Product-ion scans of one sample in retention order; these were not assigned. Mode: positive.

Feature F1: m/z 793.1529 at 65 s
173.1355, 107
172.1326, 1000
154.1223, 179
137.0961, 36

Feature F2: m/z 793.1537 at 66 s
173.1360, 124
172.1326, 1000
154.1215, 212
137.0947, 38

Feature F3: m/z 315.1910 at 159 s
300.1833, 69
280.1561, 83
264.1579, 76
263.1479, 86
262.1464, 234
261.1594, 1000
220.1335, 202
197.1379, 59
196.1320, 302
167.1258, 141
166.1213, 556
154.1238, 399
149.0598, 72
144.0639, 289
138.1263, 181
137.0945, 62
126.0545, 67
108.0441, 109

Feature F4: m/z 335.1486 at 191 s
320.1459, 177
302.1331, 220
300.1108, 512
282.1020, 608
278.1358, 123
264.0922, 217
262.1458, 281
260.1235, 189
248.1245, 1000
246.0994, 138
210.0831, 134
208.1327, 285
185.0420, 186
180.1360, 108
166.1223, 826
154.1225, 488
138.1254, 214
136.0754, 118

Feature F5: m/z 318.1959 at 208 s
302.2235, 64
300.1140, 54
298.1638, 161
280.1497, 102
263.1459, 158
262.1432, 781
250.1437, 98
234.1473, 64
206.1539, 51
178.1238, 67
167.1250, 86
166.1222, 1000
154.1210, 390
138.1284, 141
137.1004, 53
109.0985, 59
95.0851, 47

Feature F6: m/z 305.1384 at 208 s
300.1044, 232
286.1852, 249
282.1014, 419
272.1248, 278
250.1463, 328
248.1261, 1000
246.1008, 190
210.0783, 199
208.1304, 399
195.1484, 377
166.1205, 665
154.1197, 788
137.0897, 187
136.0731, 249
128.9842, 212
110.9750, 377

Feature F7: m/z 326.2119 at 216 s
259.1606, 386
246.1012, 49
228.0909, 52
201.1136, 37
200.1114, 875
194.1144, 62
192.1095, 31
191.1067, 1000
182.1012, 141
176.1040, 764
173.0966, 51
154.1214, 46

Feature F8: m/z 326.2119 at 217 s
259.1609, 302
246.1006, 43
228.0907, 44
200.1119, 863
194.1146, 70
192.1080, 34
191.1065, 975
182.1018, 128
177.1059, 43
176.1040, 1000
173.0953, 48
154.1223, 65

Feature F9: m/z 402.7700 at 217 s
326.2138, 71
268.1667, 34
260.1656, 42
259.1605, 1000
253.1650, 32
250.1579, 55
246.1023, 31
200.1109, 438
191.1072, 562
182.1027, 90
154.1226, 114

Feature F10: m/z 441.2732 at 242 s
439.2795, 83
385.2495, 49
355.2354, 75
331.2383, 75
268.1550, 61
250.1406, 112
233.1342, 198
232.1297, 1000
220.1284, 66
166.1234, 63
154.1220, 98

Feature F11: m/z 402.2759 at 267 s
250.1636, 154
249.1593, 1000
166.1221, 31

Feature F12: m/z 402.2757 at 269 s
250.1612, 177
249.1591, 1000
209.1651, 34
166.1222, 65
154.1224, 31
137.0953, 30

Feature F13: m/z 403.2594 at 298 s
400.3578, 34
251.1462, 135
250.1433, 1000
232.1308, 43
220.1343, 62
166.1223, 245
154.1225, 38
138.1257, 88
137.0952, 41
110.0571, 31

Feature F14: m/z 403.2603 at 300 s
400.3547, 46
251.1473, 151
250.1431, 1000
232.1334, 34
220.1340, 41
166.1218, 288
110.0596, 74
96.0437, 31

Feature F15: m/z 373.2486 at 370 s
373.2449, 50
356.2414, 267
355.2385, 1000
219.1463, 101
147.1151, 34

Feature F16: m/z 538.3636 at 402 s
387.2625, 123
386.2526, 337
385.2489, 1000
367.2370, 53
355.2404, 43
245.1646, 65
166.1208, 63

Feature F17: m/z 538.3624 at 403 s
387.2628, 148
386.2520, 246
385.2485, 1000
208.1319, 48
166.1199, 137

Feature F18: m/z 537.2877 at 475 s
537.2881, 1000
522.2698, 42
510.2898, 110
509.2904, 313
463.2432, 33
438.2803, 38
437.2711, 71

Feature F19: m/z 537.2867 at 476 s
537.2869, 1000
523.2716, 44
522.2611, 73
510.3033, 112
509.2894, 334
449.2398, 48
437.2708, 60
436.2623, 42
422.2491, 50

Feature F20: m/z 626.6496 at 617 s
625.0383, 95
624.0330, 680
623.0308, 1000
622.0282, 51
560.0184, 33
559.0195, 54
542.0106, 53
541.0057, 105
540.0108, 56
478.9837, 42
477.9947, 44
475.9882, 31
394.9702, 37
393.9684, 40
351.9626, 36
291.9333, 32
289.9405, 41
190.8990, 63

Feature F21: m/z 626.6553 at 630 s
625.0376, 66
624.0347, 758
623.0302, 1000
622.0280, 32
559.0223, 65
542.0074, 77
541.0092, 184
478.9939, 69
477.9938, 46
475.9886, 31
190.9002, 63

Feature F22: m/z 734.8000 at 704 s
430.9174, 49
362.9263, 100
294.9424, 84
227.9556, 72
226.9502, 1000
158.9648, 386
90.9759, 60

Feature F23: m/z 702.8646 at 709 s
294.9389, 83
292.9597, 51
227.9518, 51
226.9504, 1000
158.9637, 368
90.9764, 153

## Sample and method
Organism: Homo sapiens
MS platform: impact
Sample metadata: treatment: surgery (ileocolonic resection or colectomy); clinical group: Crohn's disease; material: feces
Project: SEED Grants - IBD Fecal
